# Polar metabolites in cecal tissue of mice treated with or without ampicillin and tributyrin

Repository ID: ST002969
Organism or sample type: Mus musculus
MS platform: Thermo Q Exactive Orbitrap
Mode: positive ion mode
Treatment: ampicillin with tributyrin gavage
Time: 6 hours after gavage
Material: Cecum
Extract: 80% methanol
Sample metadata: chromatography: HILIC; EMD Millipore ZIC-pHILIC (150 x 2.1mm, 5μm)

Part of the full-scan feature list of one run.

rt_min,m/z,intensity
17.85,285.069,1.1e5
17.85,216.632,6.4e4
17.85,655.170,1.2e5
17.88,301.043,1.7e5
17.88,114.077,1.1e5
17.91,191.139,6.3e5
17.91,260.148,2.1e5
17.91,329.038,2.0e5
17.91,291.083,1.7e5
17.91,60.045,1.6e5
17.91,313.064,8.2e4
17.91,283.601,7.5e4
17.91,324.093,6.5e4
17.92,746.099,7.4e5
17.92,537.100,6.9e5
17.92,768.081,9.6e4
17.95,645.132,9.8e4
18.01,249.072,3.0e5
18.01,167.013,1.9e5
18.01,330.093,1.5e5
18.01,158.922,1.2e5
18.01,272.147,5.9e4
18.01,340.081,5.9e4
18.04,287.028,6.7e4
18.11,151.035,1.4e5
18.11,238.038,1.3e5
18.11,295.999,8.9e4
18.11,372.216,7.0e4
18.11,253.133,6.1e4
18.11,493.200,1.6e5
18.14,271.144,6.4e5
18.14,86.909,5.6e5
18.14,175.144,4.3e5
18.14,61.053,3.9e5
18.14,104.107,1.9e5
18.14,657.123,1.3e5
18.14,590.090,9.1e4
18.14,515.209,9.0e4
18.17,144.102,5.5e5
18.17,60.045,1.6e5
18.17,58.065,7.4e4
18.17,444.032,1.9e5
18.17,453.208,1.1e5
18.17,697.062,8.8e4
18.17,695.079,7.1e4
18.20,72.985,1.6e5
18.20,174.896,1.1e5
18.20,147.113,9.7e4
18.20,273.653,7.2e4
18.20,673.097,3.0e5
18.24,711.053,2.2e5
18.27,689.071,7.2e5
18.27,657.149,3.8e5
18.27,484.117,3.6e5
18.27,484.976,3.2e5
18.27,502.002,1.4e5
18.27,749.008,8.8e4
18.27,522.932,6.9e4
18.29,209.069,1.9e5
18.29,277.095,1.5e5
18.29,347.122,6.0e4
18.30,727.026,6.1e5
18.32,308.081,2.6e5
18.32,96.928,2.1e5
18.32,212.852,9.3e4
18.32,222.029,5.7e4
18.33,764.982,2.5e5
18.33,802.938,1.2e5
18.36,547.130,7.9e4
18.39,132.077,2.2e5
18.39,232.040,2.0e5
18.39,199.084,7.5e4
18.39,556.138,7.5e4
18.48,212.842,1.3e5
18.49,576.701,7.3e4
18.52,174.886,1.3e5
18.55,676.656,6.0e4
18.58,314.787,1.3e5
18.59,638.701,5.7e4
18.61,232.842,3.4e5
18.61,276.832,2.8e5
18.61,338.832,6.1e4
18.62,476.744,5.8e4
18.65,115.086,1.5e5
18.65,376.788,1.3e5
18.65,234.840,9.3e4
18.65,98.926,7.3e4
18.68,104.107,2.2e5
18.68,260.837,1.2e5
18.68,334.012,8.5e4
18.68,278.830,7.8e4
18.71,138.919,3.2e5
18.71,268.946,1.1e5
18.71,180.872,8.9e4
18.71,230.990,7.4e4
18.71,198.923,6.2e4
18.74,79.990,3.2e5
18.74,132.102,1.9e5
18.74,124.923,1.6e5
18.74,243.981,1.3e5
